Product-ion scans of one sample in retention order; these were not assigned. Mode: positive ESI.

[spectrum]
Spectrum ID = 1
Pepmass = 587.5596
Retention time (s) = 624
# Mass,abundance
123.047,68
124.087,43
128.949,46
151.981,43
157.117,52
158.967,87
170.036,48
221.147,44
226.944,59
254.039,52
268.997,50
298.023,46
301.005,48
322.992,57
324.651,67
331.946,52
337.071,100
350.973,54
352.901,56
377.272,43
402.954,48
451.027,46
451.866,63
495.898,48
496.884,43
504.977,57
524.385,44
585.551,46

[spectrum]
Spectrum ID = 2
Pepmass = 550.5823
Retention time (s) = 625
# Mass,abundance
117.958,7
125.031,6
133.086,7
158.973,10
195.971,7
197.059,7
232.996,7
236.988,6
264.267,17
267.109,6
282.282,11
296.333,15
298.297,7
298.348,100
299.353,17
307.211,6
323.135,8
345.245,10
395.872,7
464.981,9
482.978,6
483.123,7
501.977,6
508.252,6
530.870,11
548.270,6
548.522,10
548.553,7

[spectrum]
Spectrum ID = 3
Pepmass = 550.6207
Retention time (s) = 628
# Mass,abundance
82.945,1
82.988,1
157.125,1
160.056,2
210.123,1
216.929,1
226.956,1
237.242,1
264.269,2
265.268,1
282.274,1
283.115,1
289.151,1
296.335,1
298.341,5
299.355,2
326.380,1
345.253,1
346.243,1
348.997,1
355.111,1
418.094,1
449.305,1
484.955,1
519.546,1
521.317,1
548.539,4
550.629,100

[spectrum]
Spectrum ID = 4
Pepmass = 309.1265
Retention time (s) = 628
# Mass,abundance
106.951,55
171.044,85
172.005,40
172.986,58
174.992,55
175.152,68
188.084,68
191.027,63
193.994,50
239.981,42
240.963,63
242.052,40
242.986,40
251.285,80
263.960,75
265.037,45
266.984,80
270.271,60
273.182,95
307.030,58
307.071,65
307.143,100

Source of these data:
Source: Homo sapiens
MS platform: impact
Extract: ethanol-water (9:1)
Time: day 18
Method: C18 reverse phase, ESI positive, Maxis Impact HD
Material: feces
Clinical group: healthy
Project: Malawi Legume Study
Tags: Stool, metabolomics
